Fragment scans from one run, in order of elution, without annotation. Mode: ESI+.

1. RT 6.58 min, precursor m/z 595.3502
peaks <- data.frame(MZ = c(89.059, 121.062, 133.084, 144.075, 163.071, 165.088, 177.110, 271.149, 287.145, 365.131, 375.203, 381.097, 451.230, 551.308, 566.655, 593.339, 593.678, 595.347),
  h = c(24, 10, 34, 12, 11, 9, 9, 11, 10, 22, 10, 13, 13, 10, 10, 95, 72, 999))

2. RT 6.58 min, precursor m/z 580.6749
peaks <- data.frame(MZ = c(89.058, 121.063, 133.084, 144.076, 163.074, 166.089, 177.111, 243.121, 247.202, 365.138, 381.098, 407.198, 495.252, 578.366, 578.663, 578.863, 579.002, 580.672),
  h = c(26, 12, 34, 15, 13, 21, 17, 16, 13, 16, 18, 26, 13, 76, 108, 42, 95, 999))

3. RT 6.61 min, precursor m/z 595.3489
peaks <- data.frame(MZ = c(89.058, 121.061, 147.077, 337.113, 365.136, 452.238, 551.322, 551.665, 551.991, 557.304, 565.986, 592.398, 593.337, 593.671, 595.350),
  h = c(29, 27, 21, 22, 36, 24, 107, 35, 39, 28, 24, 31, 41, 30, 999))

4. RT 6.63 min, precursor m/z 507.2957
peaks <- data.frame(MZ = c(89.058, 121.063, 133.085, 214.117, 233.074, 247.201, 271.153, 277.093, 331.171, 339.289, 397.210, 441.239, 451.226, 463.254, 495.255, 505.291, 505.352, 507.294),
  h = c(63, 52, 46, 31, 28, 27, 23, 32, 24, 31, 25, 30, 23, 39, 30, 246, 25, 999))

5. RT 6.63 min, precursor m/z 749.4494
peaks <- data.frame(MZ = c(89.058, 121.064, 133.084, 177.109, 247.204, 291.230, 451.228, 683.908, 746.454, 746.940, 747.458, 749.448),
  h = c(8, 7, 19, 7, 13, 9, 7, 5, 6, 8, 5, 999))

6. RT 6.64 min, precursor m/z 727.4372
peaks <- data.frame(MZ = c(89.058, 121.063, 133.085, 177.111, 247.204, 248.208, 291.230, 684.383, 724.428, 724.928, 725.441, 727.435),
  h = c(9, 8, 18, 10, 7, 7, 6, 6, 11, 5, 5, 999))

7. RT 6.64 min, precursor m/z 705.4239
peaks <- data.frame(MZ = c(89.058, 121.063, 133.085, 165.090, 177.111, 221.137, 247.205, 291.229, 365.134, 702.407, 702.913, 705.421),
  h = c(8, 8, 17, 6, 8, 5, 10, 8, 20, 6, 7, 999))

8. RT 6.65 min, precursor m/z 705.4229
peaks <- data.frame(MZ = c(89.059, 124.079, 133.085, 177.110, 247.204, 291.230, 365.136, 662.370, 702.414, 702.919, 705.421),
  h = c(8, 5, 10, 7, 9, 5, 13, 5, 11, 5, 999))

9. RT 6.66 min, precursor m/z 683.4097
peaks <- data.frame(MZ = c(89.059, 121.064, 133.085, 177.111, 247.204, 640.355, 640.862, 680.395, 680.900, 683.408),
  h = c(5, 5, 14, 6, 8, 6, 5, 9, 7, 999))

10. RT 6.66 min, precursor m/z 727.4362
peaks <- data.frame(MZ = c(89.058, 121.065, 133.087, 177.110, 247.205, 291.230, 463.244, 661.395, 661.890, 683.408, 724.414, 724.926, 727.434),
  h = c(8, 6, 10, 13, 11, 7, 6, 17, 11, 8, 10, 7, 999))

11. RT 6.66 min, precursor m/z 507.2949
peaks <- data.frame(MZ = c(177.108, 247.206, 449.146, 505.287, 507.297),
  h = c(82, 74, 98, 187, 999))

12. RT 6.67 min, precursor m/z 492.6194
peaks <- data.frame(MZ = c(277.096, 490.310, 490.812, 490.951),
  h = c(160, 999, 800, 244))

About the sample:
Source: Homo sapiens
Acquired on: maXis
Sample: treatment: before probiotic supplement; material: vaginal swab; clinical group: pregnant; method: C18 RP-UHPLC, positive, Bruker maXis Impact
Project: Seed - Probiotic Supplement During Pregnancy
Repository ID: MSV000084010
